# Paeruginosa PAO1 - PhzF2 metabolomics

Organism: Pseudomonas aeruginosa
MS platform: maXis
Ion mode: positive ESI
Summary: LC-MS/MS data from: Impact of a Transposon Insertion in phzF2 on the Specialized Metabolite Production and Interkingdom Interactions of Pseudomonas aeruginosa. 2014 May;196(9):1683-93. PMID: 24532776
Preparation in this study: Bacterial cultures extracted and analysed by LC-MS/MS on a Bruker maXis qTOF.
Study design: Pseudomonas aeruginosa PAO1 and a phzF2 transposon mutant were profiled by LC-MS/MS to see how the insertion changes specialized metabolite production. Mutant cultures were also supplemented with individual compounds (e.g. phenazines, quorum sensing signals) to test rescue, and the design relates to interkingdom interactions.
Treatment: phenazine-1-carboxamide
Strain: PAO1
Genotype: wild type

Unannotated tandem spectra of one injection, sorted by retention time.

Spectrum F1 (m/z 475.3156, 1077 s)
98.0642:44 120.0772:38 151.0488:37 170.0678:38 177.0617:38 180.0508:42 183.1483:37 192.0726:40 210.0189:44 217.0912:38 226.0081:50 229.1698:40 259.1279:38 263.1436:100 264.1388:69 282.0545:38 290.0685:38 295.1026:42 322.8571:37 331.1461:37 357.3446:38 443.2206:37

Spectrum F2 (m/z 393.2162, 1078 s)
111.0479:5 114.0915:100 115.0936:7 115.1159:4 120.0791:4 128.1084:5 129.1021:4 132.1026:4 136.0685:4 138.0916:4 149.0231:6 150.0387:4 150.0902:5 151.0732:4 156.0685:6 174.1149:13 180.1041:4 182.1164:4 185.1666:5 199.1057:4 212.1340:4 216.1226:13 227.1796:7 234.1307:5 257.0802:5 273.1818:7 309.1778:4 393.2124:4

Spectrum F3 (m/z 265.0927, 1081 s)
105.0709:4 112.9587:4 120.0758:4 145.0660:6 148.0581:4 150.0194:5 161.1184:4 165.9675:5 167.0607:15 168.0617:4 169.0763:4 185.0673:6 189.0836:4 191.0765:4 205.0791:6 206.0847:100 207.0893:35 208.0974:7 209.1172:9 219.0900:24 220.0979:4 231.0793:4 235.0832:12 236.0813:4 239.1094:4 247.0872:36 248.0917:5 254.9585:5

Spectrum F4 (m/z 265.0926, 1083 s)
120.0842:3 132.0788:3 137.0655:4 138.9880:3 140.0580:4 145.0778:3 167.0596:24 182.0829:2 185.0727:16 186.0754:3 188.0704:3 193.0746:4 201.0344:3 204.0652:3 205.0798:3 206.0842:100 207.0906:34 208.0998:6 209.1108:2 218.0837:3 219.0919:23 220.0901:3 223.0795:2 234.0811:3 235.0854:10 247.0871:37 248.0902:13 249.0973:3

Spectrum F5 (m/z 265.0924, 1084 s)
113.0348:4 150.0535:4 151.9961:4 167.0610:18 167.1247:4 180.0909:4 182.0832:3 185.0708:22 186.0716:4 193.0782:5 194.0786:4 203.0582:4 205.0734:7 206.0843:100 207.0885:26 208.0943:7 209.1056:11 218.0875:4 219.0929:47 220.0964:8 221.1044:4 222.0814:4 230.0829:5 235.0849:17 236.0866:8 237.1018:5 247.0869:50 248.0903:8

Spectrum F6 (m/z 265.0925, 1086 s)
95.0883:2 126.0568:3 136.9189:3 138.9670:3 140.0520:5 167.0612:18 168.0688:2 180.0803:2 181.0780:2 182.0911:2 185.0717:12 186.0720:5 192.0727:3 193.0812:3 205.0743:9 206.0852:100 207.0897:23 208.0943:7 209.0749:3 219.0913:39 219.1293:3 220.0926:8 235.0861:10 236.0844:3 238.1173:2 246.0841:2 247.0871:41 248.0950:15

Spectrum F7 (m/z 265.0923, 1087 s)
120.0838:6 121.0488:4 130.0664:3 167.0625:17 168.0668:4 182.0804:3 185.0736:9 186.0661:8 190.0361:3 191.0764:3 192.0782:3 194.9271:3 195.0926:4 205.0753:5 206.0839:100 207.0897:35 208.1001:6 209.1033:3 218.0846:3 219.0906:31 220.0968:9 221.0734:3 235.0883:11 237.0966:4 247.0871:36 248.0955:9 249.1044:5 263.1090:3

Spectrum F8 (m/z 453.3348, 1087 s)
100.1114:27 111.0448:11 119.0619:10 145.0611:11 157.1353:12 182.1510:18 205.0578:11 209.1655:98 210.1494:100 211.1521:15 213.1252:12 226.1920:41 227.1718:24 230.0828:12 285.1084:12 308.2691:16 326.2810:53 327.1623:11 327.2841:27 335.2430:16 336.0550:19 336.2287:48 337.2278:35 365.1791:12 379.2147:11 401.2042:12 435.3323:48 436.3251:24

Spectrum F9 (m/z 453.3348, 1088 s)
100.1121:35 113.0792:7 121.1057:8 124.0335:7 127.0872:8 129.0977:7 135.0939:8 139.0850:11 140.0715:14 182.1547:36 183.1581:7 197.1181:7 209.1658:100 210.1498:86 211.1554:13 226.1398:8 226.1899:46 227.1742:17 228.1637:30 282.1649:7 303.1666:9 326.2814:37 335.2472:14 336.2279:39 343.1526:7 343.3083:14 435.3358:54 436.3320:11

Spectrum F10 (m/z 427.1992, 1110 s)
96.0837:6 114.0916:100 115.0413:5 120.0807:19 121.1035:5 126.0546:5 143.0350:6 144.0642:5 144.0976:6 150.0918:9 166.0862:32 192.0663:7 193.1351:6 196.0614:5 201.0683:5 203.1021:11 208.1008:9 209.0990:11 216.1230:23 221.0496:6 226.1128:5 234.1449:6 271.1456:5 274.0970:8 297.1528:7 300.1792:5 307.1761:10 343.1664:10

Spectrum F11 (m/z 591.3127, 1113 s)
112.0771:7 128.1064:16 143.0802:8 190.0883:7 199.1766:8 203.1026:100 204.1074:18 205.1111:16 212.1279:21 213.1020:7 214.1192:8 229.1561:8 230.1331:11 234.1300:8 241.1912:30 242.1908:21 248.1507:22 269.1919:22 270.2068:9 279.1270:12 297.2137:15 307.1332:8 307.1750:8 325.2123:16 344.2364:7 361.2433:9 362.2403:7 440.2579:7

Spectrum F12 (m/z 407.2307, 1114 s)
110.0965:6 127.0415:9 128.1078:100 129.1081:9 132.1000:12 164.1034:10 165.1060:10 169.0735:7 174.1161:12 185.0530:7 194.0258:6 195.1866:7 196.1393:7 199.1858:13 212.1307:6 224.1585:6 230.1383:19 245.1818:9 277.1272:6 277.1857:11 283.0840:7 287.2072:7 289.1378:6 307.1992:9 313.1945:7 324.2002:9 338.1759:6 360.0936:7

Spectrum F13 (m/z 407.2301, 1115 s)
96.0525:7 103.0406:8 116.0759:9 128.1076:100 129.1135:8 132.1008:12 133.1045:8 145.0731:7 156.0703:11 162.0763:9 166.0903:9 166.1262:8 181.1357:7 195.1215:7 196.1394:12 199.1837:13 212.1277:12 213.1227:8 230.1419:11 237.1333:8 241.1974:8 258.1367:11 262.1391:8 273.0807:8 287.1966:11 294.1057:9 295.0441:8 323.1950:11

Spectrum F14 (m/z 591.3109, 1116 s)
128.1087:21 136.0826:8 145.0491:8 159.0980:11 162.0921:8 173.0211:8 175.0909:8 199.1797:11 203.1034:100 204.1083:13 212.1321:18 213.1978:9 227.1680:10 241.1928:30 243.1975:14 248.1510:32 249.1575:8 269.1876:40 322.1430:8 325.2153:17 327.1983:10 343.2239:12 363.1263:8 389.2286:10 389.6824:9 419.2005:8 460.1745:8 495.2534:11

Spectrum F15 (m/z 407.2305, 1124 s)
97.0253:6 107.0859:5 108.0448:8 115.0412:7 127.0364:6 128.1076:100 136.0778:5 138.0867:6 140.0707:5 149.0345:7 158.0812:6 164.1070:18 168.1053:6 174.1145:10 185.0734:7 196.1893:6 205.0974:5 213.0669:5 230.1374:15 231.1364:6 232.1414:6 235.1348:6 241.1935:6 287.1869:6 303.1454:6 323.1986:8 353.2037:10 363.1487:6

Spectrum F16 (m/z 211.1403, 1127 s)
98.0608:6 103.0557:11 104.0603:3 105.0687:3 114.0918:14 116.0526:3 120.0811:20 121.0842:6 125.0713:4 126.0790:3 138.1271:15 139.1303:7 143.0641:3 153.0643:6 154.0757:18 167.0635:5 168.0048:3 168.0677:33 169.0721:6 181.0762:5 182.0804:10 183.0920:10 191.1175:3 193.0754:6 196.0629:100 197.0664:20 209.0766:4 211.1426:6

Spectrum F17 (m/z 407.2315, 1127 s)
96.0446:3 100.1131:4 122.0615:4 127.0376:5 128.1078:100 129.1098:12 132.0802:6 132.1024:7 138.0572:4 154.1238:4 156.0692:5 164.1096:9 174.1113:4 194.1157:4 205.0632:3 212.1291:7 213.1277:4 230.1377:15 231.1385:5 241.0655:3 241.1932:12 245.1847:6 258.1301:5 277.1826:3 287.1960:4 300.1513:4 323.1956:6 349.1155:3

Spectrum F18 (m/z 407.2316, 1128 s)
98.0957:4 112.0433:5 127.0431:4 128.1078:100 129.1094:24 130.1165:4 151.0219:5 153.0691:4 153.0986:4 156.0669:7 163.0497:4 164.1081:6 165.0514:4 165.1181:4 168.0667:4 174.1140:12 181.0660:5 210.1119:4 212.1250:10 222.0350:4 230.1405:24 231.1418:6 248.1505:4 255.1730:7 264.1160:4 287.2042:7 323.1968:12 364.1042:4

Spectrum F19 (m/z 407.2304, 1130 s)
98.0958:3 100.1209:3 108.0760:3 109.0642:3 111.1004:3 120.0812:9 127.0365:4 128.1076:100 129.1113:11 132.1017:7 156.0331:3 156.0636:4 164.1083:12 165.1129:4 174.1139:10 192.1003:3 194.1188:5 195.1898:3 196.0905:5 199.1753:5 212.1294:7 213.1325:5 230.1394:15 277.1890:7 287.1960:7 311.2098:3 323.2007:4 324.1947:3

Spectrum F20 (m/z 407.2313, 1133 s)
100.1136:5 112.0392:3 120.0805:3 128.1075:100 129.1107:15 132.1033:4 156.0671:5 164.1081:5 190.0910:2 196.1316:2 212.1297:5 213.1331:2 230.1390:17 231.1418:4 241.1873:3 245.1898:3 261.0200:2 287.1999:9 323.1943:4 324.2026:2

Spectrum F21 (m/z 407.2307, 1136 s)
100.1134:2 110.0993:2 128.1075:100 129.1107:11 132.1023:3 154.1584:2 156.0638:6 164.1087:7 174.0777:3 174.1122:3 180.1282:2 182.1245:2 194.1177:4 198.0850:3 210.1104:4 212.1289:5 222.1150:2 227.0136:2 230.1410:21 231.1413:6 237.0934:2 245.1846:8 248.1455:2 287.1999:9 288.1991:3 323.1942:8 324.2040:3 371.2095:3

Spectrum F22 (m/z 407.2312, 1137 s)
96.0232:6 100.1105:5 110.1037:7 118.0702:5 120.0815:5 128.1073:100 129.1112:9 156.0642:8 169.1175:6 173.1256:5 174.1116:19 183.1590:5 198.0542:7 200.1332:10 210.1153:7 212.1306:20 230.1383:29 231.0730:5 241.1907:9 245.1938:7 248.0869:5 248.1468:5 255.1391:5 259.1311:6 283.0973:5 287.1975:8 307.0981:6 323.2011:9

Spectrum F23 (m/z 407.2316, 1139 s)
127.0396:6 128.1070:100 129.1102:11 132.1022:5 134.0697:6 143.0016:6 164.1065:10 173.0786:6 174.1143:13 185.0719:5 195.1880:7 212.1293:5 215.1531:6 225.1152:5 230.1399:28 248.1511:10 251.1436:6 259.1279:7 261.1579:6 269.1094:6 275.1282:6 282.1146:6 287.1949:18 294.1157:7 323.1957:9 324.2089:6 325.1548:6 330.1107:7

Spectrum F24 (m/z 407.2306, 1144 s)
93.8958:6 128.1074:100 129.1145:8 136.0756:10 137.0957:5 143.1182:5 152.1089:7 164.1069:6 172.0026:5 174.1120:10 177.0036:5 182.1111:5 184.0806:6 194.1180:15 207.1559:6 209.0893:7 228.0635:5 230.1380:13 232.1443:5 245.1830:7 248.1477:5 259.8904:5 277.1903:5 280.1011:5 287.1947:7 295.1398:6 304.0708:7 323.2005:4

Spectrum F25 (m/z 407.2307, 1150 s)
98.0938:4 99.0394:4 100.1126:4 104.0482:4 114.0560:4 118.0530:8 128.1083:100 129.1098:7 132.0788:4 156.0753:4 164.1058:11 166.1217:4 168.1032:4 170.1198:5 172.0026:4 174.1092:6 175.0751:4 194.1146:4 195.0882:4 195.1215:4 212.1342:9 230.1394:30 231.1354:5 248.0996:4 248.1453:4 287.1951:8 323.1987:4 392.2025:4

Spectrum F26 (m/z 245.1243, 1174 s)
91.0559:7 98.0602:29 102.0519:5 103.0524:12 104.0542:5 107.0592:5 120.0811:82 121.0870:16 122.0593:5 123.0543:6 126.0813:10 127.0409:5 127.0813:6 128.0492:6 130.0709:6 131.0495:5 131.0706:7 132.9669:6 153.0645:10 154.0742:100 155.0775:9 170.0963:5 172.1143:11 173.1145:10 184.1021:7 203.1516:5 203.9402:7 217.1315:6

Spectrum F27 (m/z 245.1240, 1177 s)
98.0608:14 99.0656:4 103.0556:11 104.0593:4 117.0570:5 120.0807:100 121.0836:12 125.0748:8 126.0790:7 131.0525:4 137.0725:6 138.0543:4 148.0785:4 153.0686:9 154.0736:48 155.0750:12 172.1107:10 173.1153:8 178.0872:5 185.0829:4 217.1345:7

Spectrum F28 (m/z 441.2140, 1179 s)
110.0966:7 128.1069:100 129.1118:12 133.0907:8 136.0802:6 138.0514:7 156.0613:8 164.1082:13 166.0894:15 168.1053:7 182.0332:7 183.0918:6 203.0467:8 208.0959:13 209.9123:7 214.1161:8 227.0106:6 230.1380:10 231.1443:12 240.1095:7 263.1766:7 279.1690:12 297.1551:7 320.1047:7 321.1893:12 357.1415:6 367.1260:8 392.2377:7

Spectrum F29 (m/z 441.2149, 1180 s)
96.0466:6 100.1089:6 103.9305:5 110.0965:7 120.0807:6 121.0793:5 128.1079:100 129.1097:20 141.0963:7 152.1053:5 156.0668:5 162.0935:21 166.0866:15 181.1276:5 185.0530:6 192.0753:5 194.1232:6 199.9982:5 212.1268:5 230.1389:17 231.1432:6 255.1137:6 275.1758:8 281.2002:6 313.0678:7 321.1837:5 357.1833:11 385.0369:8

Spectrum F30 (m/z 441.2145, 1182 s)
61.0219:5 100.1123:6 110.1008:4 114.0560:4 120.0824:9 128.1075:100 129.1095:7 133.0884:4 134.0927:4 152.1064:4 156.0680:7 157.1826:5 166.0864:6 168.1080:5 208.0965:6 212.1317:11 229.1517:4 230.1402:17 231.1444:11 233.1669:5 275.1794:8 280.1677:4 289.1481:4 301.1013:4 320.1368:5 321.1814:5 357.1764:6 379.0713:4

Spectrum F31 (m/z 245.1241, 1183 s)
91.0549:3 98.0599:28 102.0489:4 103.0556:14 104.0589:4 105.0693:5 112.0296:7 120.0815:100 121.0833:12 125.0727:8 126.0478:3 126.0826:4 131.0466:3 137.0735:8 138.0192:3 148.0749:3 150.0413:3 153.0660:13 153.9240:3 154.0749:78 155.0768:10 160.1179:3 172.0078:3 172.0756:3 172.1122:11 173.1185:4 173.1493:3 217.1363:5

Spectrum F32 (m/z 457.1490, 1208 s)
133.0814:27 172.1067:25 190.0578:35 198.1353:25 202.9559:25 205.0347:30 209.1149:30 226.1634:27 314.1452:31 325.2048:26 339.1330:100 365.1086:23 382.2443:25 383.1190:19 384.1239:25 385.1304:29 439.1440:18

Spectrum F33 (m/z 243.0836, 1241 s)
95.0884:6 103.0553:12 106.0680:7 115.9817:6 118.0650:6 120.0803:7 121.0423:6 121.0664:7 123.0787:6 130.0632:11 131.0685:6 140.1486:7 145.0759:26 156.0532:6 157.0618:21 170.0721:33 170.0966:6 171.0785:11 172.0879:81 173.0914:11 182.0764:6 190.0993:7 191.1068:6 198.0676:100 199.0681:20 200.0826:12 216.0782:31 217.0781:8

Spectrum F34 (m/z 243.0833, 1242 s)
103.0541:5 104.0542:10 116.0447:5 118.0664:10 119.0683:6 128.0469:8 130.0639:17 143.0600:5 145.0083:6 145.0750:27 146.0833:8 160.0499:6 170.0721:34 171.0770:5 172.0877:100 173.0873:14 182.0702:11 183.0712:6 190.0948:5 198.0666:59 198.1255:6 199.0691:20 201.0887:11 205.9869:7 216.0771:42 217.0782:10 218.0914:5 243.0867:10

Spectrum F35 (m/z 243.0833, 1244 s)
96.9978:5 103.0546:13 104.0506:4 105.0503:4 106.0677:4 116.0515:7 118.0670:8 129.0522:4 130.0650:15 131.0704:7 133.9843:4 143.9685:4 145.0762:37 146.0780:6 148.0384:5 157.0700:7 160.1075:4 170.0712:33 171.0730:5 172.0877:84 172.2110:4 173.0900:21 173.1155:4 197.0857:5 198.0660:100 199.0692:9 216.0750:42 217.0799:6

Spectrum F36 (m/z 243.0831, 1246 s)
88.9794:5 103.0569:7 114.9690:5 116.0505:4 117.0598:4 118.0653:4 123.0788:5 130.0679:17 131.9533:5 133.9792:5 142.9568:5 143.0649:5 145.0753:21 149.9879:4 157.0625:18 161.0757:6 170.0713:21 171.0701:12 172.0872:100 173.0896:22 182.0704:9 197.0793:5 198.0668:91 199.0699:15 200.0800:13 216.0778:40 217.0837:4 231.0614:5

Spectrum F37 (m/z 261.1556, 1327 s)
85.0383:9 105.0733:8 110.1009:9 113.0345:8 113.8693:9 120.0809:100 120.9745:9 121.0839:8 130.0676:14 132.0995:8 133.9763:9 137.9680:11 138.9882:9 148.0739:7 152.9759:8 158.9953:8 159.0669:21 160.0718:7 160.1080:10 170.1044:8 172.0746:16 173.0736:8 179.0067:11 188.1449:15 189.1482:7 200.1054:8 242.1557:17 243.1562:9

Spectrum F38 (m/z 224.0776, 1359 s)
128.0471:10 137.9628:8 142.0475:9 152.0446:7 153.0422:8 165.9725:8 171.0599:12 179.0630:100 180.0618:30 181.0746:16 182.0796:7 184.9693:8 196.0901:7 197.0752:5 198.0684:10 207.0522:12

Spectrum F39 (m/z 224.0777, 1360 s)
93.0594:4 96.9372:4 97.9673:4 152.0495:7 153.0460:7 169.0790:3 170.0619:7 177.9730:4 179.0610:100 180.0643:23 181.0762:17 182.0812:3 195.0797:4 196.0857:6 197.0735:8 207.0556:28 208.0549:2 210.0246:4 212.0551:4 224.0793:2

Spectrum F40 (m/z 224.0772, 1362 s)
96.9373:3 114.9941:3 125.0450:3 139.0369:3 151.0583:3 152.0511:5 153.0438:6 169.0752:4 170.0611:8 171.0126:3 171.0558:6 174.9800:3 179.0606:100 180.0630:22 181.0754:22 182.0806:3 190.0549:3 196.0900:5 197.0727:8 198.0791:4 206.0677:6 207.0562:26 207.1125:3 208.0595:3 209.0686:3

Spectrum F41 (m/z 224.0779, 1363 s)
96.9392:2 97.9715:2 100.9399:3 116.9513:3 119.0659:2 125.0378:4 128.0512:3 131.0499:2 131.1501:3 149.0610:3 152.0504:10 153.0445:4 156.0575:3 169.0807:4 170.0626:4 171.0595:6 179.0609:100 179.1152:3 180.0653:35 181.0754:27 182.0802:12 196.0870:8 197.0733:6 206.0779:3 207.0536:28 208.0597:9 210.0214:3 212.0578:3

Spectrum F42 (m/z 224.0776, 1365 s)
152.0487:5 153.0452:5 169.0786:4 170.0596:3 179.0614:100 180.0643:11 181.0769:14 182.0822:2 196.0862:6 197.0719:5 206.0722:3 207.0551:12 207.0822:2 208.0564:5

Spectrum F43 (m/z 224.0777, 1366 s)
152.0504:4 153.0451:5 170.0626:3 171.0555:5 179.0615:100 180.0637:21 181.0768:14 182.0793:2 196.0877:6 197.0731:5 207.0560:15

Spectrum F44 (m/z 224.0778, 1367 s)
152.0493:4 153.0456:2 169.0779:3 170.0609:3 171.0534:5 179.0609:100 180.0644:19 181.0753:14 196.0865:6 197.0716:9 207.0549:12

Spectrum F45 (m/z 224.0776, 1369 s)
152.0487:5 153.0443:4 169.0752:4 171.0573:4 179.0614:100 180.0641:20 181.0760:20 182.0796:4 196.0874:9 197.0723:8 207.0556:12

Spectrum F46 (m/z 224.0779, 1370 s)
128.0493:2 152.0500:6 153.0453:3 171.0554:3 179.0612:100 180.0638:17 181.0762:15 182.0800:3 196.0873:4 197.0721:6 198.0779:2 207.0557:14 208.0590:4

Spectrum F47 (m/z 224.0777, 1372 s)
152.0496:6 153.0463:5 170.0624:3 171.0548:3 179.0610:100 180.0641:16 181.0760:13 182.0798:3 196.0870:4 197.0725:5 207.0558:15 208.0596:3 224.0816:4

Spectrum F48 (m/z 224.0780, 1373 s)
152.0490:6 170.0611:2 171.0558:3 179.0609:100 180.0640:15 181.0759:15 196.0872:6 197.0715:7 207.0552:14

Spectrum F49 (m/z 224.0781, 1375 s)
152.0499:4 153.0468:3 170.0602:2 171.0563:3 179.0615:100 180.0645:17 181.0764:21 182.0799:3 196.0864:5 197.0719:7 207.0566:14 208.0583:2 224.0820:4

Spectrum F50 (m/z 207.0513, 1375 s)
60.0673:14 102.0318:9 120.0510:8 125.0414:11 128.0475:24 129.0440:16 130.0462:8 152.0501:30 153.0470:17 154.0461:7 165.0694:9 170.0595:36 171.0587:17 172.0553:5 178.0558:9 179.0609:100 180.0577:20 181.0554:8 197.0761:21

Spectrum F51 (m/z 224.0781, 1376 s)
152.0503:4 153.0461:3 171.0575:2 179.0615:100 180.0647:13 181.0765:14 182.0810:2 196.0872:5 197.0719:6 207.0561:14 208.0591:2
